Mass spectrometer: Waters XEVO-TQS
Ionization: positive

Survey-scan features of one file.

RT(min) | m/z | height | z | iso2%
8.17 | 258.695 | 1.3e8 | - | -
8.17 | 258.821 | 1.3e8 | - | -
8.17 | 258.884 | 1.3e8 | - | -
8.17 | 258.947 | 1.3e8 | - | -
8.17 | 259.010 | 1.3e8 | - | -
8.17 | 259.073 | 1.3e8 | - | -
8.17 | 259.136 | 1.3e8 | - | -
8.17 | 259.199 | 1.3e8 | - | -
8.17 | 259.262 | 1.3e8 | - | -
8.17 | 259.325 | 1.3e8 | - | -
8.17 | 258.758 | 1.3e8 | - | -
8.17 | 259.388 | 1.3e8 | - | -
8.17 | 263.925 | 1.3e8 | 2 | -
8.17 | 264.177 | 1.3e8 | - | -
8.17 | 264.051 | 1.3e8 | - | -
8.17 | 264.240 | 1.3e8 | - | -
8.17 | 264.114 | 1.3e8 | - | -
8.17 | 263.988 | 1.2e8 | - | -
8.17 | 263.862 | 1.2e8 | - | -
8.17 | 263.736 | 1.2e8 | - | -
8.17 | 263.799 | 1.2e8 | - | -
8.17 | 264.303 | 1.2e8 | - | -
8.17 | 263.673 | 1.1e8 | - | -
8.17 | 263.610 | 1.0e8 | - | -
8.17 | 263.547 | 9.6e7 | - | -
8.17 | 264.366 | 8.9e7 | - | -
8.17 | 263.484 | 5.4e7 | - | -
8.17 | 318.183 | 3.0e7 | - | -
8.17 | 317.931 | 2.8e7 | - | -
8.17 | 317.994 | 2.6e7 | - | -
8.17 | 318.120 | 2.5e7 | - | -
8.17 | 317.742 | 2.4e7 | - | -
8.21 | 303.690 | 1.3e8 | - | -
8.27 | 333.685 | 1.3e8 | - | -
8.31 | 304.572 | 1.3e8 | - | -
8.54 | 303.690 | 1.3e8 | - | -
8.57 | 304.572 | 1.3e8 | - | -
8.84 | 303.690 | 1.3e8 | - | -
9.04 | 303.753 | 1.3e8 | - | -
9.21 | 303.753 | 1.3e8 | - | -
9.41 | 303.753 | 1.3e8 | - | -
12.99 | 240.104 | 2.5e7 | 2 | -
12.99 | 240.419 | 2.5e7 | 2 | -
12.99 | 240.230 | 2.5e7 | - | -
12.99 | 240.293 | 2.4e7 | - | -
13.02 | 361.601 | 1.3e8 | 2 | -
13.02 | 240.041 | 2.4e7 | - | -
13.05 | 458.008 | 1.3e8 | - | -
13.05 | 458.071 | 1.3e8 | - | -
13.05 | 458.134 | 1.3e8 | - | -
13.05 | 458.197 | 1.3e8 | - | -
13.05 | 458.575 | 1.3e8 | - | -
13.05 | 458.260 | 1.3e8 | - | -
13.05 | 458.386 | 1.3e8 | - | -
13.05 | 458.449 | 1.3e8 | 2 | -
13.05 | 458.512 | 1.3e8 | - | -
13.05 | 361.664 | 1.3e8 | 2 | -
13.05 | 333.685 | 1.3e8 | 2 | -
13.05 | 361.727 | 1.1e8 | 2 | -
13.05 | 333.811 | 8.8e7 | - | -
13.05 | 361.790 | 8.1e7 | 2 | -
13.05 | 333.874 | 7.3e7 | - | -
13.05 | 334.000 | 7.1e7 | - | -
13.05 | 334.063 | 6.9e7 | 2 | -
13.05 | 334.315 | 6.8e7 | - | -
13.05 | 361.853 | 6.8e7 | - | -
13.05 | 334.378 | 6.6e7 | - | -
13.05 | 334.441 | 6.5e7 | - | -
13.05 | 333.937 | 6.2e7 | - | -
13.05 | 359.584 | 5.8e7 | - | -
13.05 | 361.916 | 5.8e7 | - | -
13.05 | 334.504 | 5.7e7 | - | -
13.05 | 362.357 | 5.7e7 | - | -
13.05 | 362.420 | 5.6e7 | - | -
13.05 | 362.042 | 5.6e7 | - | -
13.05 | 362.483 | 5.3e7 | - | -
13.05 | 240.356 | 2.5e7 | - | -
13.09 | 457.945 | 1.3e8 | - | -
13.09 | 457.819 | 1.3e8 | - | -
13.09 | 457.882 | 1.3e8 | - | -
13.09 | 458.638 | 1.3e8 | - | -
13.09 | 458.701 | 1.3e8 | - | -
13.09 | 458.764 | 1.3e8 | 1 | -
13.09 | 458.323 | 1.3e8 | - | -
13.09 | 457.756 | 1.3e8 | - | -
13.09 | 458.827 | 1.3e8 | 1 | -
13.09 | 459.394 | 1.3e8 | - | -
13.09 | 459.457 | 1.3e8 | - | -
13.09 | 459.520 | 1.3e8 | - | -
13.09 | 459.268 | 1.3e8 | 2 | -
13.09 | 459.016 | 1.3e8 | 1 | -
13.09 | 459.205 | 1.3e8 | 2 | -
13.09 | 458.890 | 1.3e8 | 1 | -
13.09 | 459.079 | 1.3e8 | 1 | -
13.09 | 459.142 | 1.3e8 | 2 | -
13.09 | 459.583 | 1.2e8 | - | -
13.09 | 333.748 | 1.1e8 | 2 | -
13.09 | 457.693 | 1.0e8 | - | -
13.09 | 334.126 | 6.6e7 | 2 | -
13.09 | 361.979 | 5.2e7 | - | -
